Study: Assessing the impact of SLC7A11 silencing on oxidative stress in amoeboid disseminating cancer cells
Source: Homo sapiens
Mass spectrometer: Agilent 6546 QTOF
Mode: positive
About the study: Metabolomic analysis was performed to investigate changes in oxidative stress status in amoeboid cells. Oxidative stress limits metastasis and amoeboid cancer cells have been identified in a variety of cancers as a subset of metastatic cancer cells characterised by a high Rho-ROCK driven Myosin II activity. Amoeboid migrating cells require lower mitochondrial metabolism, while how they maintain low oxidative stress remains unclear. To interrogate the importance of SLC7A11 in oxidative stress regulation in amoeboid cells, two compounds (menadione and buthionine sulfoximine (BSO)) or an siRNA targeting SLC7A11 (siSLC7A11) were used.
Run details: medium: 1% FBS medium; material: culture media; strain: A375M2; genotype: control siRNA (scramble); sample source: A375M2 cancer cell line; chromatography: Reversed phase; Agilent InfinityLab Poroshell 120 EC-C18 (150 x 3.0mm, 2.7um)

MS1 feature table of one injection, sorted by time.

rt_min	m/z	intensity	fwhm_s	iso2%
3.44	138.906	8.7e3	13	-
3.44	254.822	8.5e3	15	-
3.44	129.065	7.8e3	5	-
3.44	158.995	6.8e3	14	-
3.44	104.992	6.5e3	8	-
3.44	373.156	6.3e3	7	-
3.44	316.109	6.3e3	8	-
3.46	767.285	4.4e4	7	15
3.46	789.266	1.9e4	7	14
3.46	164.929	6.9e3	15	-
3.48	136.047	3.8e4	7	24
3.48	191.039	3.5e4	15	-
3.49	154.058	3.9e4	5	-
3.49	160.033	1.4e4	5	-
3.49	170.031	8.5e3	4	-
3.49	176.039	8.2e3	5	-
3.49	160.096	6.5e3	5	-
3.51	298.099	4.6e4	5	-
3.51	342.063	3.6e4	5	-
3.51	320.081	2.6e4	4	-
3.51	244.078	1.1e4	6	-
3.51	400.020	7.2e3	5	-
3.53	496.041	4.7e4	4	-
3.53	518.024	4.6e4	4	-
3.53	147.075	9.4e3	6	-
3.53	276.117	9.2e3	5	-
3.53	357.247	6.2e3	5	-
3.54	141.065	3.2e4	4	-
3.54	352.061	2.4e4	4	-
3.54	490.028	1.3e4	4	-
3.54	543.128	9.9e3	4	-
3.54	476.057	8.5e3	4	-
3.54	335.092	8.0e3	5	-
3.56	144.101	3.4e4	4	-
3.56	229.117	3.4e4	3	-
3.56	291.067	2.7e4	5	-
3.56	156.076	2.4e4	4	-
3.56	170.116	2.1e4	3	-
3.56	160.132	1.6e4	3	-
3.56	158.117	1.5e4	4	-
3.56	139.097	1.5e4	3	-
3.56	568.179	1.5e4	5	-
3.56	440.138	1.4e4	5	-
3.56	125.070	1.2e4	6	-
3.56	233.152	1.2e4	4	-
3.56	132.065	1.0e4	6	-
3.56	100.075	9.6e3	5	-
3.56	308.081	9.5e3	4	-
3.56	264.052	8.9e3	5	-
3.56	123.054	8.8e3	4	-
3.58	412.086	3.9e4	9	-
3.58	199.106	3.7e4	4	-
3.58	472.111	3.5e4	4	11
3.58	112.050	3.3e4	4	-
3.58	679.188	2.9e4	3	12
3.58	206.051	2.5e4	4	-
3.58	165.025	1.8e4	8	-
3.58	224.062	1.7e4	4	-
3.58	118.031	1.4e4	4	-
3.58	155.081	1.4e4	11	-
3.58	150.077	1.2e4	4	-
3.58	246.045	1.1e4	10	-
3.58	181.059	8.8e3	4	-
3.58	185.037	8.3e3	8	-
3.58	559.152	7.8e3	7	-
3.58	153.065	7.6e3	14	-
3.58	489.119	7.4e3	6	-
3.58	118.016	7.2e3	9	-
3.58	143.081	7.1e3	4	-
3.58	629.206	6.6e3	4	-
3.59	311.093	3.5e4	10	-
3.59	231.042	2.9e4	9	-
3.59	238.023	2.2e4	9	-
3.59	134.048	2.1e4	9	-
3.59	142.031	1.6e4	10	-
3.59	248.061	1.4e4	10	-
3.59	133.053	9.7e3	10	-
3.59	318.078	9.6e3	8	-
3.59	427.089	8.8e3	8	-
3.59	600.151	8.6e3	8	-
3.59	309.077	8.5e3	8	-
3.61	541.128	2.3e4	9	-
3.61	1546.898	1.1e4	6	-
3.61	140.016	7.3e3	9	-
3.61	473.095	6.7e3	8	-
3.61	1443.698	6.6e3	5	-
3.61	1650.415	6.4e3	6	-
3.63	102.054	1.7e4	10	-
3.63	294.067	8.6e3	8	-
3.63	1650.086	7.1e3	4	-
3.64	1237.819	2.3e4	7	-
3.64	1546.398	1.4e4	6	43
3.64	616.160	1.1e4	10	-
3.66	204.122	2.1e4	9	-
3.66	781.214	1.8e4	7	21
3.66	1248.309	1.6e4	6	27
3.66	199.070	1.4e4	11	-
3.66	1248.809	1.1e4	6	-
3.66	233.057	1.0e4	8	-
3.66	1236.317	1.0e4	7	-
3.66	1557.388	7.8e3	6	44
3.66	1258.296	7.0e3	5	-
3.68	1259.299	4.4e4	5	31
3.68	181.096	2.5e4	9	-
3.68	1275.266	9.6e3	5	45
3.68	241.117	8.6e3	8	-
3.68	1259.800	8.4e3	5	-
3.68	202.179	7.4e3	5	-
3.68	1270.295	7.3e3	4	-
3.68	890.314	6.9e3	7	-
3.69	195.112	4.9e4	9	-
3.69	314.205	2.8e4	9	-
3.69	640.144	2.7e4	7	-
3.69	1281.280	2.0e4	5	31
3.69	126.054	1.3e4	11	-
3.69	1303.261	8.7e3	5	-
3.69	143.081	7.8e3	9	-
3.69	1304.261	6.5e3	5	-
3.71	204.133	1.7e4	9	-
3.71	105.000	1.1e4	9	-
3.71	258.143	8.2e3	8	-
3.71	254.148	6.8e3	10	-
3.73	214.013	4.0e4	8	4
3.73	192.031	2.6e4	9	-
3.73	229.153	2.2e4	9	-
3.73	679.093	2.0e4	8	21
3.73	262.127	1.5e4	9	-
3.73	701.075	1.3e4	12	19
3.73	239.104	1.2e4	12	-
3.73	623.134	9.4e3	8	-
3.73	267.144	7.1e3	9	-
3.73	898.112	6.8e3	7	-
3.73	158.128	6.2e3	8	-
3.74	118.085	2.8e4	33	-
3.74	920.093	7.5e3	7	25
3.74	723.053	6.4e3	14	-
3.76	124.075	2.8e4	7	-
3.76	235.995	2.4e4	8	-
3.76	707.090	1.8e4	13	21
3.76	192.005	1.2e4	8	-
3.76	170.080	7.6e3	7	-
3.78	158.018	1.8e4	8	-
3.78	106.064	7.1e3	7	-
3.79	257.977	3.7e4	8	-
3.81	132.986	7.2e3	13	-
3.81	369.039	6.4e3	7	-
3.83	261.086	9.1e3	12	-
3.84	156.032	2.5e4	22	-
3.86	273.111	4.1e4	12	-
3.86	270.024	1.8e4	21	-
3.86	257.133	1.1e4	16	-
3.86	434.152	1.0e4	11	-
3.86	292.006	1.0e4	19	-
3.86	212.973	7.8e3	11	-
3.86	216.053	6.7e3	18	-
3.88	295.092	3.1e4	14	-
3.88	104.106	2.8e4	22	-
3.88	176.038	2.7e4	21	-
3.88	383.113	1.7e4	12	-
3.88	175.118	9.2e3	22	-
3.88	409.085	7.9e3	16	-
3.88	191.039	7.4e3	10	-
3.88	387.102	7.0e3	17	-
3.89	144.047	2.6e4	16	-
3.89	431.066	2.2e4	14	-
3.89	219.025	1.7e4	16	-
3.89	418.175	9.0e3	10	-
3.89	567.039	6.6e3	15	-
3.89	205.067	6.3e3	12	-
3.91	140.067	1.1e4	20	-
3.91	333.008	9.5e3	26	-
3.91	365.103	6.5e3	22	-
3.93	279.115	1.2e4	16	-
3.94	142.017	6.5e3	18	-
3.98	331.995	1.2e4	21	-
3.98	160.061	6.9e3	20	-
3.99	375.959	9.3e3	19	-
3.99	264.897	7.3e3	18	-
4.01	242.915	1.7e4	21	-
4.01	353.977	1.2e4	19	-
4.04	202.923	6.5e3	21	-
4.08	236.899	8.9e3	18	-
4.09	220.934	1.7e4	21	-
4.09	922.004	8.2e3	20	-
4.13	158.960	3.5e4	11	-
4.13	196.906	1.3e4	14	-
4.14	100.021	3.6e4	4	-
4.14	146.026	3.0e4	4	-
4.14	214.917	2.3e4	13	-
4.14	176.970	1.3e4	10	-
4.14	257.977	1.0e4	6	-
4.16	316.122	4.0e4	4	-
4.16	198.952	1.3e4	16	-
4.16	192.031	9.2e3	5	-
4.16	366.085	8.1e3	4	-
4.16	310.107	7.7e3	5	-
4.18	199.106	2.6e4	5	-
4.18	685.108	2.1e4	4	-
4.18	362.194	1.7e4	4	-
4.18	167.092	1.6e4	5	-
4.18	112.050	1.3e4	3	-
4.18	569.181	1.2e4	5	-
4.18	486.068	8.0e3	3	-
4.18	112.075	7.5e3	8	-
4.18	110.974	7.5e3	5	-
4.18	110.095	7.5e3	8	-
4.18	623.133	7.3e3	10	-
4.18	559.138	6.1e3	6	-
4.19	281.123	4.6e4	6	-
4.19	181.096	3.7e4	6	-
4.19	286.174	2.7e4	9	-
4.19	235.118	2.5e4	6	18
4.19	254.148	1.1e4	6	-
4.19	679.188	9.2e3	6	-
4.19	274.090	8.8e3	6	-
4.19	147.112	7.7e3	9	-
4.19	262.127	7.7e3	9	-
4.19	102.127	7.4e3	5	-
4.19	158.117	7.3e3	5	-
4.19	912.295	6.8e3	4	-
4.19	102.091	6.4e3	12	-
4.19	227.137	6.3e3	7	-
4.21	1259.300	3.9e4	5	33
4.21	890.315	3.5e4	4	18
4.21	150.056	2.5e4	9	-
4.21	204.122	1.8e4	7	-
4.21	1281.282	1.1e4	6	-
4.23	204.121	2.0e4	6	-
4.23	1248.308	1.1e4	4	-
4.23	199.070	1.0e4	23	-
4.23	1236.317	8.7e3	4	-
4.23	1275.264	7.9e3	6	37
4.23	105.000	7.5e3	11	-
4.23	1238.821	6.5e3	4	-
4.24	361.080	4.3e4	6	10
4.24	104.052	4.2e4	7	-
4.24	412.086	3.2e4	5	-
4.24	541.128	3.0e4	7	16
4.24	229.153	2.8e4	8	-
4.24	231.042	2.0e4	6	-
4.24	238.023	1.7e4	6	-
4.24	616.158	1.1e4	7	-
4.24	623.159	9.9e3	7	-
4.24	473.094	9.6e3	5	-
4.24	472.110	9.4e3	5	-
4.24	423.006	9.3e3	6	-
4.24	248.061	9.1e3	6	-
4.24	319.138	7.0e3	7	-
4.24	849.134	6.7e3	6	-
4.24	309.078	6.1e3	7	-
4.26	107.072	4.1e4	6	6
4.26	105.044	3.6e4	7	-
4.26	180.035	3.4e4	6	-
4.26	182.051	3.3e4	5	-
4.26	137.046	3.2e4	6	-
4.26	311.093	3.1e4	6	-
4.26	215.015	2.3e4	8	-
4.26	781.214	2.1e4	5	17
4.26	360.022	2.1e4	5	-
4.26	108.044	1.8e4	6	-
4.26	640.143	1.8e4	8	-
4.26	245.148	1.8e4	12	-
4.26	817.105	1.7e4	9	18
4.26	109.051	1.2e4	6	-
4.26	202.179	1.2e4	7	-
4.26	344.045	1.1e4	4	-
4.26	679.092	1.1e4	11	-
4.26	246.046	1.0e4	5	-
4.26	142.031	7.8e3	7	-
4.26	384.091	7.0e3	6	-
4.26	105.056	6.9e3	8	-
4.26	165.025	6.5e3	6	-
4.28	204.133	4.2e4	10	-
4.28	489.063	3.5e4	4	-
4.28	122.059	2.8e4	6	-
4.28	833.072	2.2e4	5	-
4.28	153.081	1.9e4	8	-
4.28	329.059	1.9e4	6	-
4.28	795.125	1.7e4	6	17
4.28	236.997	1.7e4	11	-
4.28	839.088	1.5e4	5	-
4.28	473.088	1.4e4	6	-
4.28	158.128	1.3e4	10	-
4.28	406.942	1.0e4	6	-
4.28	855.052	9.9e3	6	-
4.28	861.070	8.3e3	11	-
4.28	803.196	7.1e3	5	-
4.29	313.010	1.4e4	7	-
4.29	104.106	1.2e4	37	-
4.29	251.068	1.1e4	7	-
4.29	138.065	8.3e3	7	-
4.31	555.121	4.9e4	6	7
4.31	269.043	4.9e4	6	-
4.31	251.032	3.1e4	7	-
4.31	281.060	2.4e4	7	17
4.31	235.055	1.9e4	7	20
4.31	459.012	1.9e4	7	-
4.31	539.144	1.6e4	7	-
4.31	110.071	1.1e4	8	-
4.31	442.051	1.1e4	6	-
4.31	273.050	1.1e4	6	-
4.31	253.065	8.8e3	7	-
4.31	304.185	8.2e3	8	-
4.31	301.030	7.9e3	7	-
4.31	267.004	7.5e3	7	-
4.31	213.543	6.2e3	4	-
4.33	189.050	2.5e4	7	-
4.33	327.981	1.7e4	9	20
4.33	124.023	1.2e4	10	-
4.33	295.031	1.2e4	6	-
4.33	112.086	9.4e3	13	-
4.33	457.022	9.4e3	7	-
4.33	281.072	8.7e3	7	-
4.33	168.004	8.7e3	9	-
4.33	519.922	8.5e3	8	-
4.33	464.027	7.7e3	6	-
4.33	144.047	6.7e3	30	-
4.33	349.963	6.1e3	8	-
4.34	325.036	3.3e4	6	-
4.34	319.020	3.3e4	8	-
4.34	448.061	2.9e4	7	-
4.34	494.982	2.5e4	7	-
4.34	122.070	2.0e4	32	-
4.34	365.940	1.9e4	8	-
4.34	327.065	1.7e4	8	-
4.34	470.043	1.5e4	6	-
4.34	476.059	1.3e4	6	-
4.34	432.084	1.2e4	7	-
4.34	516.964	1.1e4	6	-
4.34	393.939	7.1e3	7	-
4.34	538.946	7.0e3	6	-
4.34	359.931	6.9e3	9	-
4.34	343.043	6.6e3	9	-
4.34	621.066	6.5e3	6	-
4.36	411.030	4.9e4	7	-
4.36	223.067	4.6e4	8	-
4.36	197.127	4.0e4	19	-
4.36	158.091	3.4e4	16	-
4.36	256.175	3.1e4	18	-
4.36	258.143	2.9e4	20	-
4.36	241.153	2.4e4	11	-
4.36	175.118	2.1e4	19	-
4.36	497.116	2.0e4	6	-
4.36	173.091	1.4e4	8	-
4.36	204.090	1.3e4	8	-
4.36	540.072	1.2e4	6	-
4.36	284.141	1.1e4	22	-
4.36	395.052	1.1e4	6	-
4.36	224.101	1.1e4	20	-
4.36	374.078	1.0e4	5	-
4.36	381.906	1.0e4	8	-
4.36	387.922	8.7e3	7	-
4.36	303.042	8.4e3	7	-
4.36	169.132	7.5e3	21	-
4.36	106.013	6.9e3	9	-
4.36	319.032	6.5e3	6	-
4.38	368.074	4.2e4	6	-
4.38	390.056	2.1e4	6	-
4.38	352.096	1.4e4	6	18
4.38	116.070	1.3e4	18	-
4.38	100.038	1.2e4	10	-
4.38	156.092	1.0e4	10	-
4.38	396.072	9.9e3	5	-
4.38	401.007	8.9e3	9	-
4.38	541.079	8.8e3	5	-
4.38	188.002	8.1e3	5	-
4.38	214.001	7.4e3	9	-
4.38	198.023	7.1e3	8	-
4.38	238.136	6.9e3	18	-
4.38	110.059	6.7e3	26	-
4.39	414.995	4.3e4	9	-
4.39	281.988	2.5e4	7	-
4.39	127.086	1.3e4	9	-
4.39	254.159	1.1e4	19	-
4.39	127.050	1.0e4	10	-
4.39	458.959	9.8e3	11	-
4.39	258.027	6.3e3	7	-
4.41	127.062	2.5e4	11	-
4.41	439.111	2.2e4	6	-
4.41	436.977	1.8e4	9	-
4.41	114.102	8.2e3	22	-
4.41	282.154	7.9e3	16	-
4.41	248.053	7.7e3	7	-
4.41	452.943	7.5e3	11	-
4.43	237.133	5.0e4	18	-
4.43	239.033	2.4e4	9	-
4.43	142.085	1.3e4	23	-
4.43	213.122	1.2e4	22	-
4.43	399.018	8.8e3	10	-
4.43	131.100	8.0e3	17	-
4.43	353.024	7.0e3	8	-
4.43	461.093	6.6e3	7	-
4.44	300.370	9.0e3	11	-
4.44	304.136	8.3e3	15	-
4.44	599.321	6.5e3	13	-
4.46	344.128	2.3e4	16	-
4.46	174.110	1.4e4	20	-
4.48	514.074	1.1e4	14	-
4.48	536.055	6.2e3	15	-
4.53	452.104	9.9e3	14	-
